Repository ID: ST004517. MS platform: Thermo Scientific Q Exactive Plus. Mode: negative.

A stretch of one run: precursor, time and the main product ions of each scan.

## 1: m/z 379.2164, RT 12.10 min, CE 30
Peak m/z,I(rel) (%)
67.9457,4
67.9496,13
79.9574,18
158.8020,2
217.9157,2
237.0794,8
281.2476,5
310.0944,2
379.2138,100

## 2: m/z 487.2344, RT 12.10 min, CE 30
Peak m/z,I(rel) (%)
61.0876,18
67.9048,100
67.9087,36
121.0296,28
143.0134,17
487.2347,78

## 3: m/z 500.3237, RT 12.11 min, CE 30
Peak m/z,I(rel) (%)
61.9883,100
67.9194,22
67.9235,52
256.2751,10
317.8838,11
457.2946,12

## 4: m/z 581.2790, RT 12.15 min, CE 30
Peak m/z,I(rel) (%)
96.9600,47
285.1257,1
581.2787,100

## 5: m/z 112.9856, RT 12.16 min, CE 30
Peak m/z,I(rel) (%)
78.0179,98
81.7728,92
105.1482,100

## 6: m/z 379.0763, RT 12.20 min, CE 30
Peak m/z,I(rel) (%)
171.0255,10
175.0363,18
179.0314,7
191.0322,8
195.0421,17
199.0201,31
219.0262,100
239.0321,56
259.0386,82
279.0446,60
299.0511,51
319.0567,46
339.0631,18
379.0759,31

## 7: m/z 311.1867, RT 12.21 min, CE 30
Peak m/z,I(rel) (%)
223.2074,2
249.1861,4
267.1966,100
268.1996,6
275.1656,7
293.1760,38
294.1798,2
311.1892,61

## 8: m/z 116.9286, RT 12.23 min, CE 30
Peak m/z,I(rel) (%)
51.5453,35
60.1201,37
68.6483,100
68.6521,84
80.0091,41
80.5314,44
81.6017,34
90.6709,38
97.4391,70
105.3857,41

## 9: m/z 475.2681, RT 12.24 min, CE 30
Peak m/z,I(rel) (%)
72.9987,2
119.8561,2
211.9017,2
343.2613,5
403.8162,2
407.2799,100
408.2845,10
429.2610,4
431.3170,5
475.2634,97

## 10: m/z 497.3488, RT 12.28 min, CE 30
Peak m/z,I(rel) (%)
61.9884,2
87.9499,2
96.9602,7
171.9837,2
204.1570,2
479.3368,2
497.3520,100

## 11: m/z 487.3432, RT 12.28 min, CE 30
Peak m/z,I(rel) (%)
60.9930,1
119.0521,1
136.1336,1
147.9603,1
234.7627,1
409.2728,1
423.2838,4
436.2623,1
439.2889,2
441.3041,2
451.2857,6
457.3011,4
469.2923,9
487.3473,100

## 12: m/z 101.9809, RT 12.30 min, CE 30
Peak m/z,I(rel) (%)
54.2361,25
67.9905,65
67.9946,100
97.4380,93

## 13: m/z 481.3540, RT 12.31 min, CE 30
Peak m/z,I(rel) (%)
67.9338,100
89.0242,14
96.9599,27
269.3217,13
435.3163,17
437.3225,15

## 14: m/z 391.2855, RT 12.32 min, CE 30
Peak m/z,I(rel) (%)
391.1787,1
391.2850,100
391.3916,1

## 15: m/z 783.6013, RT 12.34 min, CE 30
Peak m/z,I(rel) (%)
67.9378,17
262.1567,2
369.7214,3
391.2853,100
392.2875,11
409.2972,8
783.5932,3

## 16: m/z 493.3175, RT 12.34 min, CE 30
Peak m/z,I(rel) (%)
67.9349,20
78.9588,13
94.9279,3
96.9596,6
145.0671,3
152.9958,18
163.0765,5
179.0712,5
292.2084,3
386.1693,3
431.3159,3
449.3303,14
475.3031,8
493.3119,100

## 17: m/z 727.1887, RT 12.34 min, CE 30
Peak m/z,I(rel) (%)
70.9634,76
118.8419,74
229.8820,81
254.8400,85
269.0862,83
273.2807,78
277.8122,100
372.7377,92
461.4812,87

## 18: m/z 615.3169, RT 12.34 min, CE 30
Peak m/z,I(rel) (%)
67.9074,15
120.0815,7
188.0690,6
245.1661,4
257.1657,4
279.1473,9
311.1379,44
313.1532,14
321.1592,6
323.1380,38
365.1472,8
446.2438,4
490.2314,20
615.3154,100

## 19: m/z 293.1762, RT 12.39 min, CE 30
Peak m/z,I(rel) (%)
67.9697,3
71.0139,9
192.1159,4
220.1469,37
221.1547,100
222.1583,6
236.1055,97
237.1090,5
293.1765,29

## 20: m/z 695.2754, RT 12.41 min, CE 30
Peak m/z,I(rel) (%)
121.0293,100
165.0192,11
209.0455,43
345.0899,56
377.6517,7
424.4029,7
461.9788,8
593.1282,45
616.6641,9
649.2674,35
675.4881,7

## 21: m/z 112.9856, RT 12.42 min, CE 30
Peak m/z,I(rel) (%)
50.0415,96
53.7795,96
54.3450,100
77.6669,98
89.6220,99

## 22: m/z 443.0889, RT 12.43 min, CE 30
Peak m/z,I(rel) (%)
199.0362,21
215.0318,15
219.0427,33
223.0200,11
243.0261,100
263.0325,78
283.0386,66
303.0448,70
323.0511,89
343.0572,61
363.0641,40
383.0695,40
403.0748,13
443.0882,79

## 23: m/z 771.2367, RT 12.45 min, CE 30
Peak m/z,I(rel) (%)
106.8711,73
254.0991,100
313.6608,84
392.3135,89
473.4283,88

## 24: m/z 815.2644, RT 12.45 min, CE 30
Peak m/z,I(rel) (%)
61.9882,35
67.8866,100
94.8677,12
169.9275,12
568.2186,14
769.6458,25

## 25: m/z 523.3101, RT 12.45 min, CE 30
Peak m/z,I(rel) (%)
57.0235,1
61.9882,1
74.9867,1
96.9596,3
152.9945,1
183.1016,1
198.9984,1
295.2633,2
319.7340,1
328.1215,1
329.9155,1
349.2158,1
505.3541,3
523.3048,100

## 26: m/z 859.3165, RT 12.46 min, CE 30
Peak m/z,I(rel) (%)
218.7764,80
222.8505,91
273.9493,78
294.7071,85
325.9627,78
379.2708,84
604.2415,100
772.5670,89

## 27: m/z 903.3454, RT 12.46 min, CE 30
Peak m/z,I(rel) (%)
160.0602,73
222.8645,78
292.9064,72
462.4875,84
484.5813,92
772.2011,100

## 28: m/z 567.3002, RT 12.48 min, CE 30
Peak m/z,I(rel) (%)
63.0327,2
63.0362,5
96.9600,1
115.0400,1
210.8495,1
358.6680,1
445.8765,1
549.3854,1
567.3003,100

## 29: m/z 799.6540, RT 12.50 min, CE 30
Peak m/z,I(rel) (%)
507.0925,10
651.0446,10
753.6472,100
754.6456,12
799.6514,11

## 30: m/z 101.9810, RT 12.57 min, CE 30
Peak m/z,I(rel) (%)
53.0449,11
62.4449,11
67.9718,100
81.6606,11
97.4367,26
97.4431,20

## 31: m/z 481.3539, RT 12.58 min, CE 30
Peak m/z,I(rel) (%)
61.9882,21
67.9156,100
89.0241,13
92.9845,12
96.9601,59
229.1798,12
413.2670,18
457.8163,12
481.3560,50

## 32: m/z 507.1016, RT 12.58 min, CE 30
Peak m/z,I(rel) (%)
61.9884,22
243.0426,39
263.0492,21
267.0264,50
287.0323,100
307.0387,68
327.0447,49
347.0513,47
367.0573,59
387.0634,66
407.0681,28
427.0753,28
447.0836,25
507.1004,92

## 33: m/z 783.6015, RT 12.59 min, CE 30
Peak m/z,I(rel) (%)
99.9928,3
102.8874,3
115.8437,3
162.9536,3
223.0307,4
345.1166,4
391.2848,100
391.4232,4
392.2910,13
588.4789,4
762.5234,4
764.8003,4

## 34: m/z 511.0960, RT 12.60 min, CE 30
Peak m/z,I(rel) (%)
78.9592,13
96.9600,29
115.0400,14
145.0512,12
152.9955,23
283.2645,100
285.0352,15
325.0483,32
345.0532,28
365.0595,32
493.3134,22
511.0959,33

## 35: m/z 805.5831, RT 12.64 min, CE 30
Peak m/z,I(rel) (%)
68.0833,27
68.0873,12
69.8865,7
90.8630,5
105.1316,6
114.8381,6
184.0700,7
391.2851,90
392.2855,9
664.6094,7
772.7717,13
805.5850,100

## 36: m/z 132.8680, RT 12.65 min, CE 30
Peak m/z,I(rel) (%)
54.1251,24
67.8663,100
67.8703,81
71.6199,24
97.4377,83

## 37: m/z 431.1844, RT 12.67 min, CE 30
Peak m/z,I(rel) (%)
147.8913,12
240.8039,14
347.8132,14
355.1677,28
385.1812,23
431.1864,100

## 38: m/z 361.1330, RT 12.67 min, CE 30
Peak m/z,I(rel) (%)
277.0383,2
343.1220,1
345.1012,3
359.1168,1
361.1331,100

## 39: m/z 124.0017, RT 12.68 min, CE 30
Peak m/z,I(rel) (%)
73.1195,92
92.7640,83
97.4396,100

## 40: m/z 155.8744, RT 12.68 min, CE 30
Peak m/z,I(rel) (%)
53.3359,6
57.9757,76
70.1722,13
76.3204,5
83.5336,6
97.4411,8
101.9884,6
107.7839,7
116.4872,7
155.8743,100

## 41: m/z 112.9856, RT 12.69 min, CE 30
Peak m/z,I(rel) (%)
53.4233,77
64.2494,100
93.2427,82

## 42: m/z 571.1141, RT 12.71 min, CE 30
Peak m/z,I(rel) (%)
61.9884,38
267.0421,15
287.0491,24
311.0325,54
331.0376,43
351.0450,40
371.0503,44
391.0565,31
411.0645,52
431.0688,49
451.0755,36
471.0830,20
491.0903,18
571.1130,100

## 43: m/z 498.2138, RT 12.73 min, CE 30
Peak m/z,I(rel) (%)
61.0439,5
61.9881,11
84.0090,100
96.9597,5
166.8389,5
178.9688,6
223.0215,8
379.3577,7
480.3378,9

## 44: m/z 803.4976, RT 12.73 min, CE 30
Peak m/z,I(rel) (%)
389.2695,100
390.2726,15

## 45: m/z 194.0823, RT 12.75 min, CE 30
Peak m/z,I(rel) (%)
179.0595,1
194.0823,100

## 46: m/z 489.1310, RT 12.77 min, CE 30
Peak m/z,I(rel) (%)
343.0925,24
489.1302,100

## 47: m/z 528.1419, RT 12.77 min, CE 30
Peak m/z,I(rel) (%)
61.9883,90
84.0090,100
96.9600,41
314.9057,10

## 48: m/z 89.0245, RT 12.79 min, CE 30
Peak m/z,I(rel) (%)
88.0624,4
89.0244,100

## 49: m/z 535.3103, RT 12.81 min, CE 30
Peak m/z,I(rel) (%)
84.0091,1
96.9599,7
212.7799,1
448.3763,1
535.3104,100

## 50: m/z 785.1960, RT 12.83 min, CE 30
Peak m/z,I(rel) (%)
67.8890,4
121.0295,100
122.0328,3
165.0193,3
209.0457,77
210.0491,4
225.0563,3
313.0723,11
357.0621,3
401.0874,8
785.1956,16

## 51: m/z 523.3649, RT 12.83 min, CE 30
Peak m/z,I(rel) (%)
183.0863,2
295.2661,4
378.4620,2
461.3695,2
477.3621,3
479.3768,4
505.3536,11
523.3678,100

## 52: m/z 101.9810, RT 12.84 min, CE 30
Peak m/z,I(rel) (%)
52.1562,88
90.8861,90
91.6750,100

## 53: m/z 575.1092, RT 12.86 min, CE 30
Peak m/z,I(rel) (%)
84.0092,38
289.0261,45
309.0378,49
329.0406,51
349.0455,47
369.0553,46
389.0580,58
409.0665,50
429.0730,100
448.0883,33
449.0773,45
499.1793,35
538.0315,32
575.1064,98

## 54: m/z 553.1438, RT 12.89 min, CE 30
Peak m/z,I(rel) (%)
96.9598,13
135.9485,11
143.1154,13
191.2168,10
230.1538,10
329.0623,15
387.1004,65
553.1429,100

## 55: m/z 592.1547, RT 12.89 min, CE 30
Peak m/z,I(rel) (%)
61.9884,69
84.0091,100
158.8224,3
163.8808,3
164.1177,3
171.1552,4
172.1211,3
240.0220,4
329.0598,5
387.1012,9
541.7360,4
554.6979,4
574.8832,5

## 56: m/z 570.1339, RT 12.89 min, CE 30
Peak m/z,I(rel) (%)
61.9884,100
67.9835,22
102.0883,3
104.0876,3
195.8134,3
331.0396,4
384.8897,3
551.5279,3

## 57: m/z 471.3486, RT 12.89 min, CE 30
Peak m/z,I(rel) (%)
68.0564,1
69.8772,1
299.0995,1
337.2796,1
441.3085,1
453.3012,1
471.3529,100

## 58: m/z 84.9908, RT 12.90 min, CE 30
Peak m/z,I(rel) (%)
60.8576,100
66.2981,88
82.3170,92

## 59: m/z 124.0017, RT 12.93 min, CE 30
Peak m/z,I(rel) (%)
51.4474,11
52.7534,10
55.8839,12
56.5592,11
60.4992,11
64.7939,11
67.8338,100
97.4401,51

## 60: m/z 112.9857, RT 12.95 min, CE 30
Peak m/z,I(rel) (%)
61.3333,17
68.4431,100
81.7377,20
97.4384,43

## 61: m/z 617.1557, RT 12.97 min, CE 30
Peak m/z,I(rel) (%)
66.9036,8
273.0320,13
293.0409,12
373.0665,17
410.0952,8
431.1050,50
451.1096,24
617.1557,100

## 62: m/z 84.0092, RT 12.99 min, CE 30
Peak m/z,I(rel) (%)
50.6813,92
71.6996,100

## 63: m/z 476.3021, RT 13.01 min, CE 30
Peak m/z,I(rel) (%)
61.9884,37
84.0090,100
96.9604,9
163.0766,10
189.0169,7
196.1661,7
279.2339,14
391.2870,9
396.8519,7
431.3156,8

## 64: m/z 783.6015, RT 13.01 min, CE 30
Peak m/z,I(rel) (%)
391.2852,100
392.2880,13
409.2975,8
783.5986,5

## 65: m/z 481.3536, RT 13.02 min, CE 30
Peak m/z,I(rel) (%)
58.9923,1
96.9599,2
98.0255,1
147.1693,1
159.2028,1
212.8882,1
355.8969,1
481.3541,100

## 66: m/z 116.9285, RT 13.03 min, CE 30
Peak m/z,I(rel) (%)
67.9471,100
77.2020,12
89.3749,11
97.4361,26
97.4424,29

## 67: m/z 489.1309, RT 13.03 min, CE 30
Peak m/z,I(rel) (%)
55.9822,45
112.9018,45
138.0156,43
183.0776,100
252.7876,49
402.7098,50
433.1971,58

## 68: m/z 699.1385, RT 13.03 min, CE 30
Peak m/z,I(rel) (%)
67.8934,90
182.2283,12
335.0495,18
355.0533,18
379.0350,22
419.0492,15
455.0911,12
459.0655,18
479.0693,19
499.0758,25
539.0872,13
579.0976,15
659.4098,12
699.1380,100

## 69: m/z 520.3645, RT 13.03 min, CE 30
Peak m/z,I(rel) (%)
68.9499,9
68.9536,8
84.0090,100
313.7993,5

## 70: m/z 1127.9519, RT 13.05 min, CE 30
Peak m/z,I(rel) (%)
899.8143,1
1011.9303,1
1081.9452,35
1082.9479,8
1127.9514,100

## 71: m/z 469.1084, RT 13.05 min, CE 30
Peak m/z,I(rel) (%)
51.0250,57
74.0242,64
78.9588,65
160.0599,59
241.2168,100

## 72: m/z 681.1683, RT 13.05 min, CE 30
Peak m/z,I(rel) (%)
297.0342,13
317.0383,13
321.7195,7
337.0462,14
417.0694,25
422.2297,7
435.0977,9
455.1039,7
475.1120,33
495.1196,38
515.1297,12
535.1354,13
661.1615,9
681.1685,100

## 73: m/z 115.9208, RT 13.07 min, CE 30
Peak m/z,I(rel) (%)
89.3059,91
96.0691,100

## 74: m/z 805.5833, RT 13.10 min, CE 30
Peak m/z,I(rel) (%)
68.0870,2
345.2807,4
365.3072,2
391.2856,99
392.2893,14
411.2505,3
413.2655,2
431.2771,2
805.5834,100

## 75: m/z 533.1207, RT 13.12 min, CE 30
Peak m/z,I(rel) (%)
96.8973,24
103.0397,50
118.9268,31
263.0292,56
264.9556,30
387.0846,50
397.4633,30
407.0906,100
477.2267,49
489.2300,54
533.1250,56

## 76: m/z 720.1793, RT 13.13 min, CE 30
Peak m/z,I(rel) (%)
61.9885,13
84.0090,100
136.9561,7
137.9726,6
168.9533,7
170.8221,6
300.8863,6
331.4100,8
451.4449,6
463.2648,7
495.1187,14
515.1282,19
526.0063,7
535.1340,8

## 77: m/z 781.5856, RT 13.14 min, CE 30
Peak m/z,I(rel) (%)
389.2696,100
390.2729,14
391.2851,26
392.2885,3

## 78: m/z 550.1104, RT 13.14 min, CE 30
Peak m/z,I(rel) (%)
61.9883,100
90.9503,4
101.9049,4
114.0486,5
242.9809,5
347.7491,5
490.3764,12
531.3702,9

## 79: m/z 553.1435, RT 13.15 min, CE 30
Peak m/z,I(rel) (%)
61.9883,16
68.9990,13
69.9374,14
228.0540,15
250.1132,15
553.1413,100

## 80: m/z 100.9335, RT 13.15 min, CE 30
Peak m/z,I(rel) (%)
67.8825,75
67.8866,100
97.4392,94
98.5500,19

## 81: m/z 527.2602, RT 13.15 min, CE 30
Peak m/z,I(rel) (%)
51.0323,4
96.9599,9
112.9855,25
210.8890,4
315.1465,4
391.2849,85
392.2920,6
452.9634,4
459.2084,5
459.2732,100
460.2770,7
527.2600,25

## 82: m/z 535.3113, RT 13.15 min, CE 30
Peak m/z,I(rel) (%)
79.9572,1
96.9600,3
233.9971,1
535.3102,100

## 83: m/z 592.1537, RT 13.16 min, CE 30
Peak m/z,I(rel) (%)
67.9691,93
84.0091,100
116.0035,10
167.0785,11
193.2493,10
306.7380,11
394.1647,11
577.7247,12

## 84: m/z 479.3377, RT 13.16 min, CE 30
Peak m/z,I(rel) (%)
67.9783,25
96.9599,38
433.3324,78
434.3353,10
435.3484,18
461.3282,9
470.4789,6
479.3344,100

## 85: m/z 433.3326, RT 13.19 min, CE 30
Peak m/z,I(rel) (%)
78.9590,6
141.9601,2
150.0694,3
162.1328,1
163.0765,12
185.9505,3
265.1575,1
269.2133,1
373.3125,2
389.3076,2
433.3376,100

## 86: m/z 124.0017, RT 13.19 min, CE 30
Peak m/z,I(rel) (%)
53.4942,90
75.0605,100
85.1966,89

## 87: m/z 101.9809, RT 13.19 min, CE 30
Peak m/z,I(rel) (%)
68.3895,69
81.2558,100
97.0248,72

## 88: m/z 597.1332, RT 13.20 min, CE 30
Peak m/z,I(rel) (%)
103.0404,18
245.0234,13
265.0287,13
267.0254,8
287.0297,24
307.0367,17
351.0639,7
371.0718,7
391.0775,9
431.0893,24
451.0960,72
471.1027,100
472.1063,9
597.1333,38

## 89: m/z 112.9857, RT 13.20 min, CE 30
Peak m/z,I(rel) (%)
57.3935,30
67.1570,28
68.5240,100
69.7077,24
97.4403,58

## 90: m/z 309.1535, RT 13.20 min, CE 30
Peak m/z,I(rel) (%)
148.0530,80
149.0562,3
179.0173,9
180.0429,100
181.0463,3
309.1532,24

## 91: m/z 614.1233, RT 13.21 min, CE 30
Peak m/z,I(rel) (%)
61.9884,100
